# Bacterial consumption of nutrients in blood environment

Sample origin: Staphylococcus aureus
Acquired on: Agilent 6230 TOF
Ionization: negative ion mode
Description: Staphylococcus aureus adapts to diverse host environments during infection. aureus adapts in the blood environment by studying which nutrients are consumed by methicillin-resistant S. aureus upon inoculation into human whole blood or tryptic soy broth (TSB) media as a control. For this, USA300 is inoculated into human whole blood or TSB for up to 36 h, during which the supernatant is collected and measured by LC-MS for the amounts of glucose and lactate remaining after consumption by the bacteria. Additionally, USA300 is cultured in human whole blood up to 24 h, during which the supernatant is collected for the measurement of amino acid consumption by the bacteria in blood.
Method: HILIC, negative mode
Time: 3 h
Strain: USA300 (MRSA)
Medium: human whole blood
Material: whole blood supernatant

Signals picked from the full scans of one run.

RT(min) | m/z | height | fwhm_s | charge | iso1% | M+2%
0.99 | 527.340 | 7.4e4 | 9 | 1 | 45 | -
0.99 | 567.457 | 7.3e4 | 10 | - | - | -
0.99 | 577.478 | 7.2e4 | 10 | 1 | 34 | -
0.99 | 649.392 | 7.2e4 | 9 | 1 | 40 | -
0.99 | 531.284 | 7.2e4 | 9 | 1 | 36 | 70
0.99 | 529.353 | 7.1e4 | 9 | 1 | 41 | -
0.99 | 603.354 | 7.1e4 | 9 | - | - | -
0.99 | 589.307 | 7.0e4 | 8 | 1 | 35 | -
0.99 | 597.318 | 6.9e4 | 9 | 1 | 34 | -
0.99 | 499.318 | 6.8e4 | 9 | 1 | 33 | -
0.99 | 505.314 | 6.6e4 | 9 | 1 | 30 | -
0.99 | 519.394 | 6.5e4 | 9 | 1 | 39 | -
0.99 | 575.394 | 6.4e4 | 8 | - | - | -
0.99 | 467.366 | 6.4e4 | 9 | - | - | -
0.99 | 517.267 | 6.3e4 | 9 | 1 | 30 | -
0.99 | 541.260 | 6.3e4 | 10 | - | - | -
0.99 | 461.335 | 6.2e4 | 9 | - | - | -
0.99 | 521.295 | 6.1e4 | 8 | - | - | -
0.99 | 517.382 | 6.1e4 | 9 | - | - | -
0.99 | 615.328 | 5.8e4 | 9 | 1 | 34 | -
0.99 | 535.394 | 5.8e4 | 9 | - | - | -
0.99 | 531.368 | 5.7e4 | 9 | 1 | 36 | -
0.99 | 471.206 | 5.7e4 | 14 | 1 | 31 | 87
0.99 | 573.375 | 5.5e4 | 8 | 1 | 39 | -
0.99 | 445.327 | 5.3e4 | 9 | 1 | 35 | -
0.99 | 521.411 | 5.3e4 | 10 | - | - | -
0.99 | 539.267 | 5.2e4 | 6 | 1 | 36 | -
0.99 | 629.368 | 5.2e4 | 9 | 1 | 42 | -
0.99 | 555.385 | 5.1e4 | 8 | 1 | 43 | -
0.99 | 577.329 | 4.9e4 | 10 | 1 | 38 | -
0.99 | 569.291 | 4.9e4 | 8 | - | - | -
0.99 | 427.257 | 4.8e4 | 8 | - | - | -
0.99 | 237.984 | 4.6e4 | 27 | - | - | -
0.99 | 495.310 | 4.4e4 | 7 | 1 | 41 | -
0.99 | 487.331 | 4.3e4 | 10 | - | - | -
0.99 | 445.188 | 4.3e4 | 11 | - | - | -
0.99 | 533.376 | 4.3e4 | 9 | - | - | -
0.99 | 555.290 | 4.2e4 | 9 | - | - | -
0.99 | 651.404 | 4.1e4 | 9 | 1 | 41 | -
0.99 | 515.262 | 4.1e4 | 9 | - | - | -
0.99 | 615.451 | 4.0e4 | 9 | 1 | 37 | -
0.99 | 627.354 | 4.0e4 | 9 | - | - | -
0.99 | 645.371 | 4.0e4 | 8 | - | - | -
0.99 | 537.276 | 4.0e4 | 8 | - | - | -
0.99 | 613.451 | 4.0e4 | 10 | - | - | -
0.99 | 484.334 | 3.8e4 | 7 | - | - | -
1.00 | 78.918 | 9.8e5 | 21 | - | - | -
1.00 | 80.916 | 9.5e5 | 21 | - | - | -
1.00 | 161.985 | 5.9e5 | 8 | 1 | 6 | 6
1.00 | 355.203 | 3.9e5 | 8 | 1 | 22 | 39
1.00 | 399.153 | 2.4e5 | 4 | 1 | 24 | 99
1.00 | 124.923 | 2.3e5 | 22 | - | - | -
1.00 | 126.921 | 2.3e5 | 20 | - | - | -
1.00 | 289.994 | 1.6e5 | 7 | - | - | -
1.00 | 287.995 | 8.2e4 | 8 | - | - | -
1.00 | 291.992 | 7.9e4 | 8 | - | - | -
1.00 | 277.141 | 7.6e4 | 8 | - | - | -
1.00 | 561.279 | 7.5e4 | 9 | - | - | -
1.00 | 379.198 | 7.0e4 | 5 | - | - | -
1.00 | 246.043 | 6.5e4 | 8 | - | - | -
1.00 | 486.297 | 6.4e4 | 9 | - | - | -
1.00 | 307.201 | 5.9e4 | 8 | - | - | -
1.00 | 425.160 | 5.6e4 | 5 | - | - | -
1.00 | 351.148 | 5.6e4 | 7 | - | - | -
1.00 | 381.210 | 5.5e4 | 5 | - | - | -
1.00 | 234.988 | 4.9e4 | 11 | - | - | -
1.00 | 337.234 | 4.9e4 | 8 | - | - | -
1.00 | 206.787 | 4.8e4 | 11 | - | - | -
1.00 | 535.272 | 4.7e4 | 7 | - | - | -
1.00 | 423.161 | 4.3e4 | 4 | - | - | -
1.02 | 178.898 | 2.1e5 | 9 | - | - | -
1.02 | 176.900 | 2.1e5 | 10 | - | - | -
1.02 | 373.101 | 2.1e5 | 4 | - | - | -
1.02 | 172.841 | 9.5e4 | 16 | - | - | -
1.02 | 174.838 | 9.4e4 | 15 | - | - | -
1.02 | 603.346 | 6.7e4 | 10 | 1 | 37 | 49
1.02 | 376.104 | 4.5e4 | 4 | - | - | -
1.02 | 415.141 | 4.1e4 | 5 | - | - | -
1.04 | 329.151 | 2.6e5 | 8 | 1 | 21 | 37
1.04 | 275.035 | 1.4e5 | 8 | 1 | 23 | 54
1.04 | 269.137 | 6.2e4 | 8 | - | - | -
1.04 | 454.171 | 3.9e4 | 8 | - | - | -
1.04 | 193.084 | 3.8e4 | 6 | - | - | -
1.05 | 222.763 | 1.0e5 | 21 | - | - | -
1.05 | 183.041 | 9.8e4 | 5 | - | - | -
1.05 | 163.036 | 8.0e4 | 9 | - | - | -
1.05 | 511.387 | 6.8e4 | 8 | - | - | -
1.05 | 509.360 | 5.0e4 | 8 | - | - | -
1.05 | 160.840 | 4.8e4 | 12 | - | - | -
1.05 | 162.837 | 4.7e4 | 11 | - | - | -
1.05 | 239.758 | 4.6e4 | 23 | - | - | -
1.05 | 553.373 | 4.4e4 | 7 | - | - | -
1.05 | 507.358 | 4.0e4 | 8 | - | - | -
1.05 | 576.464 | 4.0e4 | 9 | - | - | -
1.05 | 479.327 | 3.8e4 | 6 | - | - | -
1.07 | 173.007 | 6.8e6 | 13 | 1 | 7 | -
1.07 | 129.018 | 6.1e5 | 13 | 1 | 6 | -
1.07 | 85.029 | 2.8e5 | 13 | - | - | -
1.07 | 258.096 | 7.7e4 | 4 | - | - | -
1.07 | 224.761 | 7.5e4 | 21 | - | - | -
1.07 | 324.010 | 6.4e4 | 3 | - | - | -
1.07 | 326.009 | 6.1e4 | 4 | - | - | -
1.07 | 217.029 | 4.8e4 | 10 | - | - | -
1.07 | 220.769 | 3.9e4 | 21 | - | - | -
1.09 | 165.047 | 1.9e5 | 9 | - | - | -
1.09 | 201.031 | 1.6e5 | 4 | - | - | -
1.09 | 131.032 | 4.7e4 | 11 | - | - | -
1.09 | 288.106 | 4.7e4 | 10 | - | - | -
1.09 | 150.979 | 4.1e4 | 6 | - | - | -
1.10 | 145.012 | 6.2e6 | 10 | 1 | 6 | -
1.10 | 315.118 | 5.3e5 | 5 | 1 | 16 | -
1.10 | 101.023 | 4.2e5 | 10 | 1 | 5 | -
1.10 | 224.939 | 3.8e5 | 5 | - | - | -
1.10 | 395.045 | 2.4e5 | 3 | - | - | -
1.10 | 397.043 | 2.4e5 | 3 | - | - | -
1.10 | 242.950 | 1.6e5 | 5 | - | - | -
1.10 | 131.069 | 1.5e5 | 5 | - | - | -
1.10 | 167.047 | 1.5e5 | 5 | - | - | -
1.10 | 218.964 | 1.2e5 | 8 | - | - | -
1.10 | 168.014 | 9.1e4 | 5 | - | - | -
1.10 | 220.961 | 4.5e4 | 9 | - | - | -
1.12 | 184.944 | 2.6e5 | 6 | - | - | -
1.12 | 186.942 | 2.5e5 | 5 | - | - | -
1.12 | 178.815 | 1.4e5 | 10 | - | - | -
1.12 | 211.044 | 1.2e5 | 6 | - | - | -
1.12 | 153.028 | 1.1e5 | 3 | - | - | -
1.12 | 214.026 | 9.9e4 | 11 | - | - | -
1.12 | 507.223 | 7.6e4 | 4 | 1 | 32 | -
1.12 | 180.813 | 6.7e4 | 10 | - | - | -
1.12 | 196.944 | 4.9e4 | 4 | - | - | -
1.12 | 457.197 | 4.8e4 | 4 | - | - | -
1.12 | 99.008 | 4.4e4 | 10 | - | - | -
1.14 | 238.084 | 8.6e4 | 9 | - | - | -
1.14 | 152.993 | 5.9e4 | 8 | - | - | -
1.14 | 139.013 | 4.0e4 | 9 | - | - | -
1.15 | 161.043 | 1.1e5 | 9 | - | - | -
1.15 | 71.013 | 6.3e4 | 10 | - | - | -
1.17 | 191.018 | 8.7e6 | 10 | 1 | 7 | 2
1.17 | 147.029 | 3.6e5 | 9 | 1 | 7 | -
1.17 | 115.002 | 1.6e5 | 12 | - | - | -
1.17 | 111.007 | 9.7e4 | 20 | - | - | -
1.17 | 347.146 | 6.9e4 | 9 | - | - | -
1.17 | 359.035 | 4.7e4 | 8 | - | - | -
1.17 | 170.947 | 4.6e4 | 4 | - | - | -
1.17 | 448.305 | 4.6e4 | 5 | 1 | 32 | -
1.19 | 133.013 | 2.4e6 | 9 | 1 | 5 | -
1.19 | 149.008 | 3.4e5 | 13 | 1 | 6 | -
1.19 | 243.967 | 1.0e5 | 9 | - | - | -
1.19 | 249.019 | 9.5e4 | 7 | - | - | -
1.19 | 241.010 | 9.3e4 | 14 | - | - | -
1.19 | 181.048 | 7.2e4 | 11 | - | - | -
1.19 | 266.738 | 6.7e4 | 18 | - | - | -
1.19 | 268.737 | 6.5e4 | 17 | - | - | -
1.20 | 140.994 | 2.1e6 | 11 | 1 | 4 | 35
1.20 | 87.008 | 1.0e6 | 11 | 1 | 5 | -
1.20 | 117.019 | 8.1e5 | 9 | 1 | 6 | -
1.20 | 103.003 | 5.4e5 | 10 | 1 | 4 | -
1.20 | 126.003 | 2.0e5 | 12 | - | - | -
1.20 | 199.803 | 2.0e5 | 5 | - | - | -
1.20 | 136.886 | 1.4e5 | 6 | - | - | -
1.20 | 177.038 | 1.4e5 | 18 | - | - | -
1.20 | 59.014 | 1.2e5 | 10 | - | - | -
1.20 | 337.043 | 8.8e4 | 5 | - | - | -
1.20 | 128.000 | 6.8e4 | 6 | - | - | -
1.20 | 178.048 | 6.6e4 | 10 | - | - | -
1.20 | 219.015 | 5.7e4 | 7 | - | - | -
1.20 | 73.029 | 5.5e4 | 10 | - | - | -
1.20 | 146.981 | 4.2e4 | 10 | - | - | -
1.20 | 259.007 | 4.2e4 | 11 | - | - | -
1.22 | 105.018 | 1.7e6 | 11 | 1 | 4 | 1
1.22 | 321.045 | 3.6e5 | 4 | - | - | -
1.22 | 309.045 | 3.1e5 | 8 | 1 | 13 | -
1.22 | 211.040 | 2.1e5 | 4 | - | - | -
1.22 | 351.057 | 7.5e4 | 6 | - | - | -
1.22 | 331.041 | 6.8e4 | 3 | - | - | -
1.22 | 325.041 | 6.1e4 | 7 | - | - | -
1.22 | 401.071 | 5.3e4 | 5 | 1 | 25 | -
1.22 | 367.053 | 4.7e4 | 11 | - | - | -
1.24 | 225.059 | 4.0e4 | 8 | - | - | -
1.25 | 405.027 | 1.5e5 | 10 | - | - | -
1.25 | 289.035 | 1.3e5 | 6 | - | - | -
1.25 | 201.056 | 1.0e5 | 6 | - | - | -
1.27 | 416.130 | 1.6e5 | 10 | - | - | -
1.27 | 185.038 | 5.7e4 | 6 | - | - | -
1.29 | 187.040 | 1.7e7 | 8 | 1 | 8 | 2
1.29 | 89.023 | 6.8e6 | 12 | 1 | 4 | -
1.29 | 124.999 | 5.2e6 | 13 | - | - | -
1.29 | 186.044 | 4.7e6 | 7 | - | - | -
1.29 | 126.997 | 1.8e6 | 13 | - | - | -
1.29 | 179.054 | 4.1e5 | 10 | - | - | -
1.29 | 504.241 | 2.0e5 | 5 | - | - | -
1.29 | 1108.044 | 1.2e5 | 7 | 1 | 29 | 7
1.29 | 206.050 | 1.0e5 | 9 | - | - | -
1.29 | 503.244 | 9.4e4 | 5 | - | - | -
1.30 | 207.046 | 4.0e5 | 9 | - | - | -
1.30 | 157.009 | 4.6e4 | 19 | - | - | -
1.30 | 299.079 | 4.5e4 | 11 | - | - | -
1.32 | 203.034 | 2.7e5 | 11 | - | - | -
1.32 | 217.050 | 1.5e5 | 9 | - | - | -
1.32 | 273.043 | 5.2e4 | 4 | - | - | -
